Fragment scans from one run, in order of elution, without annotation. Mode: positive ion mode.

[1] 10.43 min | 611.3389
mz <- c(116.9003, 131.1469, 227.0581, 301.3616, 325.3363, 329.4028, 337.0883, 341.3765, 356.3656, 358.3932, 405.1302, 443.5076, 539.6666, 540.6752, 574.1204, 575.6605, 576.6656, 577.6594, 578.6727, 608.7549, 609.1774, 609.6692)
rel <- c(6, 6, 9, 8, 6, 14, 8, 10, 11, 6, 6, 5, 12, 13, 5, 100, 30, 37, 15, 6, 6, 14)

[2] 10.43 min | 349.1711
mz <- c(223.9313, 238.2768, 243.9705, 245.2345, 282.3069, 304.3373, 305.2931, 341.3154, 346.3168, 346.3650, 347.2881, 347.3522, 347.4236)
rel <- c(42, 43, 41, 42, 51, 52, 43, 42, 50, 43, 40, 39, 100)

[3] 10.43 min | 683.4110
mz <- c(143.1596, 213.1672, 327.0405, 401.4284, 496.8118, 575.6907, 576.6545, 578.6809, 597.7177, 599.8620, 611.7448, 613.6566, 613.8033, 614.6617, 615.7937, 622.6549, 636.6316, 640.1862, 679.7953, 679.8380, 681.6969, 681.8007)
rel <- c(26, 20, 20, 19, 20, 23, 19, 21, 19, 19, 21, 31, 19, 32, 24, 34, 22, 24, 22, 36, 100, 40)

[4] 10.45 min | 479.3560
mz <- c(107.1350, 125.1186, 127.1354, 129.1166, 155.1410, 159.0432, 171.1876, 188.1914, 219.1107, 227.0518, 227.2440, 227.2696, 255.3196, 337.3179, 368.7776, 441.5108, 442.5094, 445.1192, 476.5194, 477.4722, 477.5539, 477.5694)
rel <- c(15, 14, 30, 24, 16, 14, 20, 14, 14, 15, 14, 25, 21, 15, 19, 100, 37, 15, 15, 34, 33, 31)

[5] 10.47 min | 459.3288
mz <- c(130.0480, 133.1514, 151.1420, 156.1483, 159.0421, 159.1878, 177.1722, 188.1750, 242.1919, 259.2352, 266.0858, 360.3022, 375.3744, 393.4070, 401.4919, 414.5111, 419.1931, 456.5014, 457.4885, 457.5094, 457.5383)
rel <- c(44, 38, 33, 36, 43, 29, 35, 40, 29, 35, 24, 35, 32, 27, 33, 36, 36, 33, 29, 30, 100)

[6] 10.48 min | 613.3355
mz <- c(141.1423, 173.1663, 184.9831, 201.2284, 229.2561, 304.2784, 335.2796, 357.3389, 359.3934, 360.3958, 361.2215, 399.3653, 572.7383, 575.6591, 576.6663, 577.6589, 578.6605, 609.6986, 610.8732, 611.6544, 611.7188, 611.7953)
rel <- c(6, 6, 6, 6, 5, 6, 13, 5, 21, 9, 5, 5, 6, 49, 26, 29, 6, 9, 6, 100, 41, 7)

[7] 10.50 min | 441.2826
mz <- c(111.1383, 155.1436, 156.1635, 159.0374, 171.0890, 174.1726, 189.2227, 194.2447, 217.2294, 273.2007, 287.2920, 310.1962, 331.3387, 368.0180, 371.3524, 438.0549, 438.4614, 438.7110, 438.7643, 439.4480, 439.5079, 439.7163)
rel <- c(24, 24, 27, 20, 27, 23, 34, 28, 28, 25, 22, 23, 25, 20, 24, 18, 46, 100, 28, 49, 23, 26)

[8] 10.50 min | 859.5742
mz <- c(177.1778, 223.1726, 227.0604, 243.0543, 275.2676, 313.3596, 315.3044, 318.3514, 363.1196, 415.3102, 438.4975, 439.7182, 441.5103, 442.5138, 443.0126, 443.5149, 444.5106, 581.6818, 623.6735, 724.7400, 817.4590, 857.9084)
rel <- c(3, 3, 4, 4, 3, 3, 12, 3, 3, 3, 3, 6, 100, 29, 3, 6, 3, 3, 3, 4, 3, 4)

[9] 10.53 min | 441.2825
mz <- c(111.1215, 159.0500, 169.0926, 173.1417, 269.2798, 269.9368, 297.3460, 309.0404, 315.3067, 333.2329, 371.3416, 373.4377, 373.8764, 384.2474, 438.4477, 438.7134, 439.0063, 439.4133, 439.4525, 439.7194)
rel <- c(22, 17, 14, 19, 16, 15, 17, 12, 30, 17, 34, 12, 15, 14, 16, 100, 17, 8, 22, 57)

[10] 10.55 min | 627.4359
mz <- c(191.1255, 191.1575, 227.0551, 235.2483, 273.2429, 315.3404, 346.4291, 351.3296, 353.0716, 379.4637, 487.7021, 561.7644, 563.7525, 583.7126, 610.6248, 624.6880, 624.7234, 624.7374, 625.6988, 625.7415, 625.7772, 625.8340)
rel <- c(28, 37, 42, 31, 40, 36, 34, 30, 27, 30, 28, 28, 26, 35, 27, 46, 33, 30, 55, 75, 100, 36)

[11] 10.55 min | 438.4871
mz <- c(141.1356, 173.1762, 179.2271, 195.1869, 213.1970, 218.2227, 225.2746, 241.7254, 244.0677, 253.0082, 254.0034, 267.0865, 315.3092, 322.0104, 333.3900, 371.3449, 378.4484, 399.4023, 435.5356, 436.2588, 436.6747)
rel <- c(57, 41, 40, 47, 62, 42, 41, 63, 53, 47, 54, 39, 68, 42, 65, 100, 41, 45, 65, 48, 60)

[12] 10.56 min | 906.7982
mz <- c(159.0413, 227.0633, 228.0678, 271.1226, 341.3239, 427.5023, 433.0963, 441.5152, 442.5186, 456.5083, 494.8051, 495.8097, 499.1376, 533.4996, 541.1687, 592.5778, 593.5685, 771.2250, 859.7469, 902.9887, 904.0039, 905.0908)
rel <- c(17, 47, 12, 12, 11, 17, 12, 47, 16, 11, 100, 21, 13, 12, 11, 13, 12, 13, 12, 17, 33, 16)

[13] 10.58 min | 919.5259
mz <- c(227.0628, 438.7194, 441.5106, 442.5258, 455.4989, 477.4939, 491.4762, 492.4751, 494.8031, 496.8165, 502.6007, 503.4834, 506.5168, 518.4894, 536.5125, 539.5106, 549.5067, 578.5651, 579.5502, 580.5743, 606.5777, 651.5983)
rel <- c(87, 52, 71, 50, 49, 50, 50, 54, 68, 70, 100, 61, 56, 49, 70, 59, 77, 72, 57, 48, 57, 47)

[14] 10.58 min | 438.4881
mz <- c(184.9835, 199.1924, 258.9029, 283.7075, 294.2071, 303.3730, 311.7237, 314.2840, 315.3030, 315.3295, 371.3393, 371.4137, 391.4771, 406.4103, 413.2126, 421.4432, 436.4247)
rel <- c(83, 73, 61, 55, 59, 56, 73, 86, 42, 71, 51, 56, 64, 79, 100, 55, 55)

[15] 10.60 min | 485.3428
mz <- c(118.1026, 145.1438, 148.0820, 227.0588, 231.2523, 240.9985, 252.3121, 266.0812, 273.2277, 331.3213, 363.0863, 365.3734, 369.4408, 421.5171, 441.5117, 442.5166, 443.5254, 453.0230, 482.4976, 482.7934, 483.4905, 483.5831)
rel <- c(7, 8, 7, 7, 7, 8, 7, 7, 7, 7, 7, 7, 6, 7, 45, 27, 16, 8, 20, 10, 13, 100)

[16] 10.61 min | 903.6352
mz <- c(227.0623, 363.1086, 438.7145, 441.5104, 442.5146, 483.5789, 484.5810, 492.4854, 494.8073, 495.8053, 520.5001, 533.5135, 567.1613, 568.6739, 592.5553, 593.5587, 635.1827, 703.2238, 709.7292, 869.9696, 901.0216, 901.9843)
rel <- c(9, 7, 9, 100, 22, 25, 8, 7, 5, 6, 6, 5, 5, 4, 5, 16, 8, 7, 5, 5, 7, 20)

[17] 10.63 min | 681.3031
mz <- c(147.1893, 188.1811, 202.1815, 207.2197, 227.0596, 262.2479, 363.0974, 480.4861, 503.4898, 505.5020, 549.5488, 587.6898, 593.5615, 594.5683, 613.6472, 621.7570, 647.7476, 677.7561, 677.8040, 677.8394, 678.8039, 679.7838)
rel <- c(18, 18, 19, 16, 27, 18, 16, 21, 21, 20, 43, 22, 100, 36, 31, 17, 23, 18, 19, 21, 29, 18)

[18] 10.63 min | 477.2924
mz <- c(201.2203, 227.2417, 235.2511, 254.2190, 279.2888, 296.2147, 309.0338, 330.3796, 345.2182, 347.4298, 379.4167, 409.4098, 415.4451, 435.5103, 441.4627, 442.4880, 456.6525, 459.5001, 474.3596, 474.7195, 475.3395, 475.5642)
rel <- c(66, 65, 92, 86, 97, 65, 68, 74, 66, 65, 74, 86, 69, 100, 69, 77, 68, 87, 66, 69, 87, 69)

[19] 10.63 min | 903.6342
mz <- c(227.0609, 363.1077, 431.1242, 441.5135, 442.5141, 443.5327, 483.4073, 483.5793, 485.5917, 493.4905, 494.8057, 520.5094, 521.5095, 534.5040, 591.5392, 592.5573, 593.5596, 635.1877, 771.2333, 839.2275, 901.0701, 901.9869)
rel <- c(18, 12, 8, 100, 20, 7, 6, 14, 23, 8, 7, 10, 8, 6, 7, 6, 13, 10, 7, 6, 7, 31)

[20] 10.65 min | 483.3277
mz <- c(133.1581, 171.0916, 206.1431, 217.1487, 316.3302, 321.8560, 351.1125, 351.3699, 415.4081, 441.5107, 442.5147, 443.1912, 443.5144, 453.5153, 469.5442, 480.7484, 480.7796, 480.9719, 481.4941, 481.5686, 481.7481, 481.7807)
rel <- c(4, 5, 24, 6, 5, 5, 5, 5, 4, 100, 25, 4, 5, 4, 6, 59, 25, 5, 87, 5, 25, 28)

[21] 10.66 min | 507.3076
mz <- c(181.2122, 204.1789, 227.2683, 233.0941, 238.2279, 239.0181, 335.3840, 349.3392, 378.0797, 382.3728, 393.3772, 437.4458, 438.4487, 441.5132, 442.5131, 463.6506, 467.5620, 477.5587, 504.6541, 505.0860, 505.5796, 505.7581)
rel <- c(28, 35, 37, 36, 28, 33, 34, 33, 29, 30, 29, 100, 38, 85, 37, 31, 34, 31, 37, 47, 34, 29)

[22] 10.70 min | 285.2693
mz <- c(104.1304, 118.1528, 125.1606, 131.1752, 144.1746, 153.2009, 159.1789, 161.0606, 172.1488, 205.2196, 215.1584, 217.1866, 217.2278, 226.2744, 270.3145, 275.7847, 276.0063, 283.3366)
rel <- c(47, 50, 99, 42, 63, 45, 46, 70, 55, 41, 41, 39, 43, 50, 54, 38, 57, 100)

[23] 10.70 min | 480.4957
mz <- c(104.1141, 107.9823, 153.1664, 188.2092, 188.2420, 206.1436, 277.0987, 279.0040, 315.3344, 329.1051, 337.3194, 347.3535, 394.7704, 402.3690, 433.4997, 441.5110, 442.5169, 449.4473, 477.4580, 477.5398, 478.5520, 478.6680)
rel <- c(11, 8, 7, 10, 8, 10, 8, 10, 7, 9, 12, 7, 7, 9, 8, 100, 59, 8, 8, 15, 23, 7)

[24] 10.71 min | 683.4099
mz <- c(157.0563, 159.0358, 161.2122, 173.2129, 227.0686, 235.2460, 285.2565, 333.3360, 370.3725, 421.1100, 429.3815, 448.1062, 507.3775, 557.5515, 584.1844, 613.6410, 617.7308, 638.8112, 680.7676, 681.7343, 681.7986, 681.8999)
rel <- c(38, 35, 45, 37, 86, 35, 36, 37, 54, 35, 37, 35, 35, 36, 37, 36, 39, 40, 54, 35, 100, 37)

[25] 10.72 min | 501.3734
mz <- c(159.0002, 175.0595, 186.9283, 227.0079, 229.1803, 249.1752, 289.2072, 320.9419, 324.9214, 375.3438, 389.3535, 431.0169, 435.2849, 437.3397, 442.8882, 457.2360, 458.4625, 477.0800, 485.4856, 494.3981, 498.4026, 499.4824)
rel <- c(26, 48, 17, 100, 15, 16, 16, 22, 17, 20, 15, 22, 16, 27, 21, 17, 15, 15, 15, 16, 15, 48)

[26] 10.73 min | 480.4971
mz <- c(73.9665, 97.0946, 123.1495, 125.1210, 130.1534, 151.1844, 226.1201, 227.0014, 228.2873, 229.2918, 266.9666, 307.3800, 309.3828, 324.2221, 337.2247, 342.0802, 441.4052, 442.4092, 460.4122, 467.4344, 477.4296, 478.4341)
rel <- c(16, 9, 13, 9, 10, 11, 11, 9, 20, 10, 9, 11, 10, 9, 9, 9, 100, 16, 11, 10, 18, 26)

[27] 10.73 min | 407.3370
mz <- c(123.0755, 139.1107, 141.0904, 165.1259, 221.2086, 261.2799, 292.9460, 293.3209, 294.1669, 303.3731, 309.3198, 319.2027, 323.0548, 329.4036, 347.4167, 365.4311, 371.9650, 382.8028, 389.4397, 390.4405, 391.4418, 405.3557)
rel <- c(29, 60, 100, 21, 23, 25, 21, 21, 22, 24, 23, 24, 22, 24, 25, 22, 34, 24, 49, 40, 23, 29)

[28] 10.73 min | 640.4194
mz <- c(159.0033, 165.0569, 179.1091, 211.1441, 263.3043, 301.8047, 313.3559, 349.2704, 349.3187, 420.8883, 437.2971, 441.4383, 477.5018, 506.3032, 515.4597, 569.4504, 573.5627, 589.6343, 635.4142, 637.0409, 637.5630, 637.6440)
rel <- c(31, 26, 28, 32, 27, 35, 30, 31, 28, 26, 28, 27, 32, 27, 100, 28, 33, 26, 27, 27, 38, 74)

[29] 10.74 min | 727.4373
mz <- c(136.1429, 159.0897, 183.0436, 230.1848, 237.1718, 252.9461, 286.2160, 291.2350, 318.2220, 320.9419, 337.2673, 452.4519, 473.4525, 519.4743, 529.0721, 573.5640, 657.5410, 685.5904, 691.6195, 724.6865, 724.7743, 725.6947)
rel <- c(72, 56, 57, 59, 60, 64, 63, 63, 90, 76, 63, 60, 59, 63, 58, 65, 65, 93, 64, 100, 59, 70)

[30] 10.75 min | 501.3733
mz <- c(91.0012, 147.0617, 154.1003, 158.9989, 166.0116, 175.0567, 184.9329, 227.0064, 228.0093, 247.1883, 254.2109, 266.9755, 290.2159, 348.2582, 421.1197, 437.3418, 445.3825, 457.4260, 459.0554, 485.4094, 498.3568, 499.4940)
rel <- c(19, 18, 25, 17, 17, 56, 26, 100, 19, 24, 18, 18, 21, 20, 17, 26, 21, 20, 19, 20, 19, 29)

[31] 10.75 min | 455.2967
mz <- c(111.0694, 149.0525, 175.0625, 176.0662, 209.2370, 250.0580, 250.9464, 252.9373, 275.1744, 291.2816, 303.3167, 316.2428, 349.2878, 352.3672, 385.3175, 411.4627, 413.3617, 414.3748, 419.3408, 432.3774, 452.4251, 453.3184)
rel <- c(50, 49, 99, 50, 52, 54, 51, 44, 50, 46, 48, 44, 53, 80, 46, 44, 100, 49, 59, 46, 54, 48)

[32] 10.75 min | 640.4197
mz <- c(181.1601, 185.1630, 223.1511, 244.0016, 260.1960, 275.2074, 275.2570, 283.3315, 311.3735, 312.0060, 333.2877, 460.4705, 569.4602, 579.5840, 606.5521, 637.5424, 637.5923, 637.6294, 638.5517, 638.5992, 638.6179, 638.8367)
rel <- c(59, 64, 63, 55, 55, 75, 67, 100, 87, 61, 98, 57, 97, 55, 66, 85, 90, 71, 87, 71, 67, 71)

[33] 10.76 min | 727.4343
mz <- c(159.0057, 231.1998, 251.2334, 253.8017, 264.1956, 271.1479, 377.2801, 385.0362, 449.2174, 453.3951, 473.4336, 477.4307, 488.2904, 508.3997, 681.6920, 685.5972, 685.6472, 686.6013, 723.6001, 723.6729, 724.6596, 725.6106)
rel <- c(67, 55, 65, 68, 67, 58, 58, 60, 57, 65, 63, 63, 58, 79, 61, 100, 89, 77, 58, 87, 90, 62)

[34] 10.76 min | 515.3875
mz <- c(93.0826, 107.9906, 125.0538, 125.1362, 173.1232, 197.0483, 227.0065, 244.0035, 252.9621, 299.1997, 303.2404, 319.2123, 331.1641, 441.3926, 443.9890, 445.1137, 475.4149, 477.4246, 478.4386, 512.5009, 513.4069, 513.5224)
rel <- c(47, 47, 48, 36, 35, 39, 53, 69, 33, 41, 38, 38, 47, 35, 42, 34, 40, 100, 61, 36, 35, 68)

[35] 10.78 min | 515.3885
mz <- c(108.0150, 159.0378, 215.9409, 227.0598, 228.0648, 229.2417, 231.2494, 232.2565, 238.1700, 259.3100, 275.1890, 289.2897, 310.1444, 312.0826, 336.9651, 389.2906, 453.5147, 477.5472, 496.6005, 507.5507, 513.5533, 513.5848)
rel <- c(30, 45, 32, 80, 29, 29, 90, 40, 32, 40, 45, 40, 36, 29, 33, 32, 32, 100, 35, 30, 50, 32)

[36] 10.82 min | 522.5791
mz <- c(179.1490, 185.9390, 215.1902, 218.1493, 228.2832, 252.9324, 361.0633, 387.9604, 414.8786, 432.9252, 441.4114, 442.4090, 455.4240, 456.4243, 478.4293, 481.5421, 495.4608, 519.4568, 520.3864, 520.4601, 520.4985, 520.7016)
rel <- c(31, 34, 49, 31, 35, 38, 31, 33, 34, 36, 42, 48, 100, 60, 42, 35, 31, 68, 33, 38, 39, 41)

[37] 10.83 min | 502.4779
mz <- c(93.0886, 159.0018, 175.0580, 175.1673, 182.9474, 201.0900, 227.0052, 235.1849, 252.9438, 266.0242, 283.3441, 289.2444, 291.2960, 320.9332, 334.2038, 359.2879, 434.4672, 437.3436, 457.4015, 464.4569, 472.3789, 500.4931)
rel <- c(50, 58, 100, 63, 60, 64, 73, 58, 61, 54, 55, 54, 53, 65, 51, 52, 63, 51, 82, 64, 64, 74)

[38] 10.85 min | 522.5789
mz <- c(91.0236, 184.9810, 185.7916, 207.2002, 227.0622, 261.2534, 321.0229, 323.7708, 347.3157, 407.1862, 432.0123, 441.5189, 450.0755, 455.5338, 456.5352, 463.1339, 480.7473, 481.7444, 519.6174, 519.6511, 520.6005, 520.8403)
rel <- c(11, 10, 12, 11, 11, 10, 17, 12, 11, 11, 10, 14, 10, 100, 22, 11, 65, 27, 13, 17, 17, 17)

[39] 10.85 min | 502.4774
mz <- c(153.1662, 159.1686, 175.0988, 185.1681, 196.2036, 227.0601, 228.0651, 233.1892, 270.7790, 275.2456, 290.8881, 295.0859, 300.9347, 321.0175, 359.3761, 381.3784, 399.4188, 411.4615, 437.4500, 438.4617, 442.5310, 500.7638)
rel <- c(42, 38, 100, 47, 35, 90, 38, 38, 44, 40, 38, 34, 34, 62, 38, 40, 35, 43, 95, 37, 51, 44)

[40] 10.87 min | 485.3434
mz <- c(121.1323, 217.1274, 229.1782, 231.1917, 266.0177, 358.2888, 365.8977, 372.8368, 415.2476, 425.4456, 426.4483, 427.4511, 427.5087, 434.2722, 441.3992, 442.4118, 443.4179, 448.3502, 482.5384, 483.3790, 483.4458, 483.5023)
rel <- c(15, 15, 18, 64, 18, 17, 16, 15, 15, 100, 47, 15, 19, 15, 28, 42, 38, 16, 15, 38, 30, 24)

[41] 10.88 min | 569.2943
mz <- c(90.9995, 130.0182, 150.1582, 153.1658, 159.0011, 189.2102, 193.1677, 227.0083, 239.2347, 243.1823, 257.0215, 267.2397, 291.1737, 295.0063, 313.2599, 363.0122, 364.0193, 431.0126, 447.2635, 492.6647, 532.5026, 566.4074)
rel <- c(29, 31, 27, 31, 35, 34, 27, 100, 37, 36, 30, 30, 29, 52, 56, 93, 34, 95, 33, 28, 32, 33)

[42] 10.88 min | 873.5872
mz <- c(109.1295, 144.0795, 198.0392, 202.2234, 227.0050, 241.1813, 277.2261, 295.2636, 363.0130, 373.2981, 407.3199, 431.0140, 441.4051, 442.4084, 443.4118, 455.4236, 456.4268, 485.4810, 669.6362, 870.8674, 871.7889, 871.9346)
rel <- c(11, 13, 11, 10, 36, 14, 11, 13, 23, 10, 10, 12, 100, 48, 18, 49, 42, 20, 11, 14, 18, 12)

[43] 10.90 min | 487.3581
mz <- c(147.1224, 162.9697, 219.0646, 231.1358, 232.1386, 287.1529, 315.1899, 353.2833, 359.1164, 359.9390, 373.3138, 420.1602, 425.3460, 435.2274, 442.2305, 442.3645, 443.3026, 463.2667, 465.3723, 485.2858, 485.3594, 485.7860)
rel <- c(6, 6, 9, 56, 8, 5, 5, 5, 5, 5, 6, 5, 5, 5, 5, 7, 4, 5, 6, 11, 100, 29)

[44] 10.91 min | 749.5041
mz <- c(93.0714, 225.0500, 291.2345, 317.2177, 347.2568, 409.2682, 430.9202, 442.8334, 507.2715, 509.3399, 580.4047, 631.4224, 633.4645, 660.4290, 661.4413, 662.4484, 664.4426, 731.5300, 732.5223, 746.8457, 747.5042, 747.8517)
rel <- c(11, 11, 12, 14, 11, 11, 11, 12, 14, 14, 12, 19, 14, 15, 100, 39, 12, 24, 21, 21, 18, 34)

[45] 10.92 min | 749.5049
mz <- c(158.9619, 166.0944, 226.9523, 231.1316, 245.1250, 327.2348, 413.2905, 619.4368, 633.4492, 659.4610, 661.4426, 662.4444, 663.4489, 664.4547, 683.4369, 731.5325, 745.4155, 745.5485, 746.5759, 746.8386, 747.5201, 747.8428)
rel <- c(11, 14, 23, 15, 12, 14, 11, 15, 15, 11, 100, 51, 16, 14, 14, 24, 14, 11, 14, 40, 31, 18)

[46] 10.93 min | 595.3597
mz <- c(109.0985, 158.9666, 174.0907, 184.8853, 189.0898, 219.0755, 226.9487, 241.1128, 245.1157, 254.2793, 290.0980, 336.9250, 341.2181, 413.1935, 441.2939, 525.2815, 526.2832, 528.3746, 551.3178, 561.3537, 591.4915, 593.4381)
rel <- c(44, 84, 39, 63, 37, 37, 61, 43, 36, 75, 36, 38, 42, 43, 45, 100, 53, 49, 41, 49, 46, 55)

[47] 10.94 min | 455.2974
mz <- c(109.0969, 148.0104, 165.0908, 235.1272, 243.0429, 294.2631, 294.9463, 317.9251, 329.1773, 331.2621, 380.6885, 409.3746, 413.2644, 419.7626, 427.3591, 452.5172, 452.8339, 453.2163, 453.2521, 453.3000, 453.3575, 453.5308)
rel <- c(36, 37, 100, 53, 34, 38, 36, 34, 57, 66, 33, 37, 72, 49, 61, 76, 44, 53, 61, 42, 41, 45)

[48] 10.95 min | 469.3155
mz <- c(116.0523, 172.1150, 188.0985, 195.0620, 202.0982, 203.0344, 204.0352, 215.1033, 226.9504, 231.1387, 265.9627, 266.9713, 271.1489, 286.0339, 383.1193, 410.3361, 413.3450, 465.3103, 466.5382, 467.2531, 467.3047, 467.5372)
rel <- c(45, 36, 28, 29, 25, 100, 43, 31, 33, 25, 60, 39, 26, 29, 28, 32, 26, 27, 33, 71, 34, 35)

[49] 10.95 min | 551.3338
mz <- c(178.0925, 216.0910, 217.0487, 226.9535, 227.2100, 235.1743, 281.7003, 296.3356, 331.1685, 417.9095, 425.2289, 463.3762, 471.2405, 479.2538, 481.2616, 482.5401, 486.3527, 508.3908, 508.7812, 520.5938, 549.3488, 549.4045)
rel <- c(32, 31, 38, 33, 31, 34, 42, 41, 32, 34, 32, 46, 32, 32, 100, 56, 31, 31, 32, 39, 34, 48)

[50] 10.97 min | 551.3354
mz <- c(130.1623, 165.0880, 177.1237, 199.0928, 216.9336, 226.2532, 227.1192, 256.2585, 282.1370, 298.3535, 303.1116, 391.3459, 465.2485, 481.2581, 482.2236, 485.3671, 492.5529, 503.2429, 548.4804, 549.2894, 549.3436, 549.3931)
rel <- c(100, 51, 48, 51, 57, 47, 46, 47, 52, 50, 55, 49, 60, 87, 55, 48, 50, 48, 47, 70, 62, 50)

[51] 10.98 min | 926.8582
mz <- c(158.9613, 256.1362, 270.9939, 430.1074, 455.3116, 465.3301, 483.3650, 494.5644, 495.5672, 496.3499, 496.5670, 498.9011, 512.5436, 527.3417, 572.2394, 597.2103, 630.1625, 651.3250, 737.1879, 859.6084, 905.5498, 923.5305)
rel <- c(5, 4, 4, 4, 13, 4, 4, 100, 27, 5, 8, 6, 4, 4, 6, 4, 5, 5, 4, 4, 5, 4)

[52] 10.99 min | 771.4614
mz <- c(108.1010, 123.1214, 226.9904, 231.1487, 260.1697, 321.2328, 349.2581, 362.9885, 429.3505, 430.9892, 495.6591, 498.9893, 566.9913, 581.5468, 634.9837, 702.9885, 715.6415, 767.6592, 768.6472, 769.0865, 769.6488, 769.6687)
rel <- c(11, 11, 100, 11, 11, 11, 13, 35, 12, 45, 13, 55, 34, 11, 41, 16, 17, 21, 15, 12, 12, 22)

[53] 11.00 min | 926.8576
mz <- c(193.1936, 214.1581, 226.9901, 275.1734, 313.3341, 336.9926, 424.9901, 450.3792, 467.3042, 484.4301, 494.6532, 495.6559, 496.6609, 504.4723, 515.9706, 522.6916, 543.3002, 571.3342, 572.3807, 574.3456, 756.7393, 909.6807)
rel <- c(7, 10, 23, 7, 7, 7, 7, 7, 8, 7, 100, 59, 9, 7, 10, 9, 8, 10, 7, 10, 7, 11)

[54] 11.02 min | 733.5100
mz <- c(122.1189, 159.1598, 163.1163, 175.1771, 219.2508, 226.9915, 290.2014, 301.2219, 305.2318, 318.3151, 334.2732, 362.9924, 430.9960, 455.2231, 641.6095, 669.5840, 711.7775, 729.6160, 729.6912, 730.6657, 731.5543, 731.5981)
rel <- c(31, 25, 30, 22, 23, 100, 50, 24, 22, 23, 23, 43, 40, 33, 23, 29, 23, 39, 30, 24, 39, 31)

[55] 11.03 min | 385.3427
mz <- c(133.0538, 144.1059, 177.0855, 225.1578, 231.1584, 233.1556, 245.1749, 247.1736, 252.9307, 259.1915, 273.2167, 313.2644, 315.2655, 316.2722, 317.2692, 318.2635, 342.2832, 343.2865, 344.2820, 345.2830, 346.2882, 383.3228)
rel <- c(4, 12, 4, 4, 5, 4, 6, 4, 4, 8, 4, 5, 13, 4, 5, 6, 100, 24, 41, 10, 4, 5)

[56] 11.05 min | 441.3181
mz <- c(108.8636, 133.9815, 158.9576, 167.0368, 175.0082, 175.0343, 193.0454, 205.1243, 232.1188, 275.1067, 299.1637, 315.1509, 356.7705, 377.1572, 382.3463, 396.3532, 399.2468, 438.2360, 438.5001, 439.1460, 439.2264, 439.5023)
rel <- c(8, 7, 8, 8, 9, 44, 7, 7, 8, 8, 8, 14, 8, 9, 8, 10, 10, 12, 100, 7, 13, 88)

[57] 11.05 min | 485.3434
mz <- c(175.0375, 208.1281, 268.9594, 313.1755, 315.1651, 347.2493, 373.1830, 396.9794, 405.2259, 428.2966, 441.3332, 441.4332, 442.1467, 442.3339, 442.8533, 443.2961, 443.3341, 443.3701, 476.4495, 482.2656, 482.5216, 483.2709)
rel <- c(10, 5, 5, 5, 4, 6, 5, 9, 6, 5, 100, 5, 5, 74, 5, 5, 16, 10, 5, 6, 9, 8)

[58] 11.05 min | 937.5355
mz <- c(226.9505, 419.3530, 420.3506, 441.3279, 455.3098, 494.5657, 495.5752, 503.2430, 504.2431, 522.5971, 523.6010, 546.1992, 606.2332, 607.2552, 627.2490, 641.2679, 659.3101, 693.2869, 694.2919, 933.5510, 934.5554, 935.5445)
rel <- c(24, 28, 16, 17, 16, 29, 18, 54, 23, 100, 36, 18, 18, 19, 16, 18, 16, 21, 25, 19, 25, 51)

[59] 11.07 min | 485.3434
mz <- c(135.0250, 175.0359, 176.0373, 236.1235, 307.1302, 319.1386, 367.7786, 437.0984, 441.3337, 442.3387, 442.4541, 443.3427, 443.5169, 444.3436, 454.2307, 459.3477, 460.3506, 461.3674, 482.2690, 482.5215, 483.3679, 483.5125)
rel <- c(3, 2, 3, 2, 2, 3, 3, 2, 100, 66, 3, 15, 3, 2, 3, 3, 2, 2, 9, 3, 4, 2)

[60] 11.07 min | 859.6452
mz <- c(175.0349, 242.9303, 263.2010, 282.9030, 366.1812, 390.1892, 413.2544, 413.8939, 419.3565, 420.3634, 438.5019, 439.5121, 440.5273, 441.3312, 442.3367, 442.4027, 443.3349, 449.2057, 494.5713, 583.8729, 715.3595, 715.7800)
rel <- c(8, 3, 3, 3, 3, 3, 3, 3, 5, 4, 9, 6, 3, 100, 28, 4, 6, 3, 4, 4, 3, 3)

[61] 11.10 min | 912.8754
mz <- c(153.0942, 223.1882, 227.0057, 257.1605, 266.0747, 419.4563, 420.4622, 421.4725, 422.4605, 442.4462, 455.4282, 494.6893, 495.6904, 496.6976, 497.7109, 501.3652, 595.5591, 607.4028, 637.4603, 909.7254, 909.8670, 910.8785)
rel <- c(7, 2, 3, 2, 2, 35, 12, 4, 3, 4, 3, 100, 31, 7, 3, 2, 2, 3, 3, 2, 4, 2)

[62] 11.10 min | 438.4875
mz <- c(109.1281, 127.9001, 156.0774, 175.0809, 211.8643, 214.1797, 223.7632, 233.0914, 270.0602, 273.2160, 301.2605, 305.2466, 351.2208, 370.9431, 373.6968, 388.6886, 395.4397, 421.6754, 427.7791, 433.7982, 435.3255, 436.3904)
rel <- c(29, 30, 30, 100, 47, 32, 37, 27, 31, 40, 40, 27, 37, 37, 39, 29, 28, 27, 34, 34, 28, 38)

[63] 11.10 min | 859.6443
mz <- c(153.0898, 159.0032, 227.0075, 271.1669, 311.3836, 392.2599, 419.4570, 426.2317, 431.0239, 435.6907, 441.4077, 441.4441, 442.4122, 442.4501, 457.4688, 494.6878, 584.0197, 729.3044, 791.8092, 857.6927, 857.7706, 857.8131)
rel <- c(21, 10, 25, 11, 12, 10, 28, 10, 19, 11, 87, 100, 49, 26, 11, 28, 11, 12, 10, 16, 13, 14)

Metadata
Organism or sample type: Cyanobacteria
MS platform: maXis
Preparation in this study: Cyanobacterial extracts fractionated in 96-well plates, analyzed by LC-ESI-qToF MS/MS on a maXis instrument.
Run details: method: LC-ESI-qToF MS/MS, maXis
Data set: Cyanobacteria
Accession: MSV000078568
